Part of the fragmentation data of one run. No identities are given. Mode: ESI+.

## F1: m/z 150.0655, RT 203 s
[105.036,9999]
[95.049,2829]
[77.039,1786]
[106.040,528]
[105.072,240]
[107.091,218]
[150.063,212]

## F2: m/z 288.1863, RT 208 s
[128.072,9999]
[82.065,3083]
[174.081,2214]
[146.083,2070]
[125.061,1653]
[121.067,1509]
[242.181,1333]
[98.099,1091]
[129.075,891]
[151.072,757]
[209.119,682]
[99.080,678]
[105.069,673]
[109.101,650]
[123.088,631]
[205.127,622]
[110.061,604]
[201.142,585]
[137.064,562]
[97.064,552]
[159.096,552]
[215.028,552]
[286.193,552]
[153.143,529]
[209.154,511]
[120.083,501]
[139.078,464]
[132.082,455]

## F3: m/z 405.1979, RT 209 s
[167.074,9999]
[168.076,1250]
[193.089,1158]
[121.066,897]
[161.063,809]
[163.078,771]
[403.269,489]
[131.052,479]
[403.233,364]
[181.090,335]
[385.261,330]
[120.083,312]
[103.054,308]
[137.061,301]
[105.034,289]
[192.083,281]
[123.045,271]
[132.054,262]
[123.083,249]
[187.077,244]
[194.093,244]
[107.048,233]
[133.067,233]
[219.107,228]
[145.067,224]
[181.052,222]
[175.076,219]
[386.242,217]

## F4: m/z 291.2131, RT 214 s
[170.121,9999]
[178.090,7587]
[160.079,3076]
[132.082,2722]
[152.110,2448]
[134.098,1389]
[171.125,748]
[179.094,748]
[133.089,701]
[124.113,585]
[161.083,483]
[150.094,363]
[121.067,347]
[136.078,335]
[96.045,318]
[164.145,288]
[108.082,262]
[274.187,257]
[153.112,216]
[210.153,213]

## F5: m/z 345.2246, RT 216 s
[345.225,9999]
[225.164,6459]
[121.067,5224]
[163.078,3293]
[105.035,2871]
[207.154,2099]
[226.166,872]
[137.062,587]
[181.054,559]
[164.082,416]
[327.215,404]
[208.155,347]
[122.069,292]
[103.055,281]
[179.157,260]
[91.056,259]
[93.070,248]
[106.037,241]
[181.099,207]
[95.050,198]
[329.227,160]
[159.117,138]

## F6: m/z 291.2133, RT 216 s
[170.121,9999]
[178.090,8656]
[160.079,3459]
[132.084,2104]
[121.066,1996]
[152.110,1996]
[134.098,1671]
[171.124,856]
[133.089,797]
[179.095,741]
[96.047,727]
[150.095,720]
[173.109,643]
[105.037,479]
[108.083,437]
[124.113,412]
[122.097,406]
[160.111,406]
[161.084,406]
[209.161,381]
[215.028,377]
[105.069,367]
[124.088,367]
[91.052,349]
[103.058,342]
[121.101,332]
[164.145,329]
[131.086,325]

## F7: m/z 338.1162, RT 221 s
[105.035,9999]
[230.076,7851]
[215.028,7294]
[285.071,5908]
[197.016,4985]
[267.060,4004]
[149.062,3132]
[106.038,2680]
[286.073,2600]
[231.078,2466]
[179.005,2348]
[163.031,2273]
[181.043,1936]
[176.076,1781]
[268.064,1628]
[216.030,1560]
[225.070,1559]
[130.068,1367]
[207.059,1164]
[232.074,1138]
[145.020,1080]
[198.020,986]
[249.047,936]
[150.066,863]
[95.051,729]
[160.996,713]
[121.066,633]
[161.998,508]

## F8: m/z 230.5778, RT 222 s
[105.035,9999]
[215.028,7231]
[149.063,5727]
[197.017,5244]
[179.006,3020]
[95.050,1317]
[160.995,1135]
[106.038,1121]
[77.039,829]
[150.067,818]
[216.031,717]
[163.032,611]
[198.020,384]
[181.043,372]
[119.004,324]
[145.019,252]
[100.993,214]
[180.011,205]

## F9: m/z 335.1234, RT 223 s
[230.076,9999]
[105.035,8407]
[215.028,5678]
[285.072,5380]
[197.017,3601]
[267.061,3430]
[163.032,2138]
[149.063,2027]
[179.006,2016]
[181.043,1603]
[207.059,1488]
[225.070,1075]
[160.995,962]
[145.021,754]
[249.050,654]
[286.075,600]
[106.039,595]
[216.032,518]
[130.068,449]
[231.078,437]
[233.039,372]
[268.064,368]
[176.075,351]
[95.050,327]
[150.066,301]
[198.020,288]
[77.039,252]
[232.072,226]

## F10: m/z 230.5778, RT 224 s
[105.035,9999]
[215.028,8222]
[197.018,5551]
[149.063,5532]
[179.006,3352]
[160.995,1317]
[95.051,1188]
[106.039,991]
[216.032,717]
[150.066,669]
[77.039,602]
[163.032,580]
[198.021,411]
[181.042,405]
[119.004,309]
[180.008,287]
[117.004,278]
[145.020,257]

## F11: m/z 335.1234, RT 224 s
[230.076,9999]
[105.035,9296]
[215.028,6069]
[285.072,5610]
[197.017,4025]
[267.061,3747]
[149.063,2123]
[163.032,2052]
[179.006,2035]
[181.043,1595]
[207.059,1522]
[225.070,1083]
[160.995,839]
[145.021,827]
[106.038,766]
[249.050,720]
[286.075,703]
[130.068,521]
[176.075,494]
[233.038,455]
[231.079,454]
[216.031,449]
[150.067,417]
[95.050,381]
[198.020,373]
[268.064,368]
[119.004,231]

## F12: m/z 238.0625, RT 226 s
[105.035,9999]
[150.987,3298]
[168.997,2035]
[212.991,1788]
[149.063,1252]
[106.039,894]
[95.049,777]
[133.105,671]
[151.993,632]
[164.149,620]
[215.026,548]
[77.041,542]
[197.017,542]
[93.072,531]
[179.006,514]
[192.144,503]
[231.000,503]
[219.191,486]
[154.985,481]
[136.077,436]

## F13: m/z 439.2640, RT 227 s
[233.084,9999]
[89.061,1474]
[133.089,1262]
[231.105,621]
[177.117,505]
[234.086,424]
[437.262,376]
[149.062,298]
[124.083,230]
[144.081,218]

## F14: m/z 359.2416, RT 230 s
[359.242,9999]
[239.182,5590]
[121.067,3545]
[221.170,1642]
[240.185,738]
[105.035,299]
[163.079,281]
[122.070,271]
[341.230,248]
[103.055,241]
[222.174,235]
[93.071,220]

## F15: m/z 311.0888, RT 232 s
[156.081,9999]
[156.015,4221]
[108.046,3576]
[311.089,2114]
[92.050,1975]
[245.110,1227]
[154.065,1042]
[218.028,785]
[155.072,773]
[173.063,732]
[157.084,600]
[230.086,405]
[127.052,379]
[141.056,366]
[110.062,307]
[149.063,288]
[157.018,287]
[125.061,264]
[109.049,218]
[93.056,209]

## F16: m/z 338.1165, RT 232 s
[215.028,9999]
[130.068,7941]
[338.117,6693]
[183.057,5598]
[197.015,5364]
[285.073,4696]
[176.073,4586]
[336.198,4134]
[321.224,4041]
[105.034,3961]
[179.006,3837]
[267.061,2762]
[149.062,2558]
[121.067,2465]
[135.084,2340]
[223.184,2262]
[149.112,2184]
[139.115,2091]
[132.082,1965]
[164.110,1763]
[110.084,1716]
[251.110,1716]
[221.133,1685]
[295.211,1685]
[110.062,1623]
[277.194,1606]
[322.223,1576]
[146.101,1545]

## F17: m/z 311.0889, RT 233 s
[156.081,9999]
[156.015,4035]
[108.046,3706]
[92.050,2297]
[311.089,1734]
[154.065,1135]
[245.110,1065]
[173.063,776]
[155.072,767]
[218.028,765]
[157.083,701]
[141.056,396]
[230.086,390]
[127.053,368]
[149.063,366]
[125.061,312]
[110.062,311]
[109.050,249]
[157.018,212]

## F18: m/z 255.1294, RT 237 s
[149.063,9999]
[105.035,9125]
[121.030,2590]
[169.089,1451]
[155.110,1390]
[95.088,1053]
[150.064,1016]
[134.100,918]
[109.103,888]
[141.096,826]
[123.082,741]
[179.076,655]
[151.078,630]
[137.103,606]
[93.073,582]
[79.054,576]
[105.074,569]
[253.201,569]
[106.039,527]
[85.033,496]
[85.067,478]
[107.087,478]
[125.063,471]

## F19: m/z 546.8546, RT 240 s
[337.113,9999]
[133.089,1734]
[338.117,1683]
[233.085,1422]
[89.061,1277]
[177.118,812]
[124.084,399]
[545.303,327]
[102.069,301]
[144.081,262]
[339.120,260]
[335.192,242]
[87.044,238]
[221.144,225]
[233.118,200]

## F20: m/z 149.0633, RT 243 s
[105.037,9999]
[95.050,3806]
[77.039,2347]
[149.064,1640]
[106.039,999]

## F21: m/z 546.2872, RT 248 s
[337.114,9999]
[412.295,2632]
[337.261,1839]
[338.118,1432]
[233.085,1311]
[319.250,721]
[413.299,674]
[338.264,490]
[158.087,464]
[227.149,435]
[213.170,415]
[227.187,410]
[209.139,370]
[199.152,361]
[211.152,222]
[147.120,219]
[543.359,215]
[159.120,210]

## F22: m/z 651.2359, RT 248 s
[337.114,9999]
[648.381,2097]
[338.118,1993]
[648.883,1553]
[649.383,578]

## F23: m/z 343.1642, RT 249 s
[163.080,9999]
[105.035,9843]
[106.039,1025]
[221.123,954]
[198.192,835]
[164.080,636]
[121.067,572]
[341.246,537]
[149.063,519]
[136.044,495]
[241.105,479]
[225.165,386]
[295.213,375]
[195.153,358]
[213.109,358]
[95.050,323]
[105.072,322]
[239.133,311]
[283.114,291]
[323.243,283]
[149.103,280]
[226.080,219]
[151.114,216]
[222.132,214]
[227.128,210]
[199.195,207]
[180.068,203]
[215.028,203]

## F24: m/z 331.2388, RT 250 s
[149.064,9999]
[105.035,2602]
[150.066,973]
[121.068,922]
[193.176,623]
[211.188,605]
[313.234,545]
[329.234,280]
[109.068,278]
[97.066,225]

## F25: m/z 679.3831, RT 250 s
[365.147,9999]
[337.114,4685]
[366.150,2450]
[353.254,1377]
[661.373,1334]
[317.231,1144]
[190.164,901]
[335.242,892]
[338.112,725]
[515.311,555]
[679.378,441]
[662.372,356]
[643.362,328]
[133.090,327]
[363.189,324]
[216.130,290]
[395.263,237]
[354.258,233]
[497.300,230]
[337.213,219]
[349.173,216]
[663.380,215]
[516.309,214]
[198.117,213]
[335.203,208]
[336.242,204]

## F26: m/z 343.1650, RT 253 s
[105.036,9999]
[163.080,8730]
[223.152,1262]
[164.083,770]
[145.070,752]
[223.186,641]
[182.121,547]
[106.040,538]
[121.068,538]
[247.094,473]
[295.211,413]
[241.104,411]
[136.115,388]
[123.092,375]
[149.064,370]
[146.072,358]
[155.110,347]
[323.245,345]
[105.071,333]
[95.052,322]
[125.097,308]
[327.217,306]
[87.045,296]
[221.172,283]
[341.244,271]
[121.102,253]
[283.116,251]
[95.083,241]

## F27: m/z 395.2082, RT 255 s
[229.141,9999]
[121.067,4101]
[230.143,1272]
[109.078,1120]
[395.210,797]
[393.233,362]
[122.071,326]
[149.065,294]

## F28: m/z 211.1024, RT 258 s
[105.036,9999]
[149.064,4589]
[95.051,1096]
[77.040,756]
[106.039,539]
[150.068,287]

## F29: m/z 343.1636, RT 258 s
[163.080,9999]
[105.036,9682]
[121.067,1236]
[164.084,1095]
[184.176,810]
[123.085,802]
[127.116,696]
[155.110,658]
[153.145,596]
[106.039,511]
[93.072,491]
[211.174,473]
[293.219,465]
[161.061,461]
[105.073,441]
[107.088,439]
[99.046,433]
[137.100,419]
[149.063,417]
[275.207,417]
[189.134,409]
[125.100,393]
[97.066,381]
[109.067,373]
[131.089,365]
[95.051,361]
[165.131,361]
[121.106,349]

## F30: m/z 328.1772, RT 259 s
[149.064,9999]
[105.036,3298]
[209.123,2654]
[125.061,1376]
[121.068,738]
[191.111,662]
[123.083,568]
[155.111,540]
[127.113,532]
[133.104,508]
[163.117,454]
[210.124,413]
[215.028,403]
[295.201,389]
[125.100,384]
[173.130,384]
[145.105,381]
[181.126,381]
[119.089,373]
[149.099,362]
[109.067,338]
[161.100,327]
[121.103,324]
[135.121,322]
[151.117,295]
[326.228,295]
[137.099,292]
[107.088,289]

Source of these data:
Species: Homo sapiens
MS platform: maXis
Preparation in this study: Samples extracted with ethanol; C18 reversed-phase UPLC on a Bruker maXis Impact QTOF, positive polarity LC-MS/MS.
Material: feces
Method: C18 RP-UPLC maXis Impact positive mode
Clinical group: healthy late preterm infant
MassIVE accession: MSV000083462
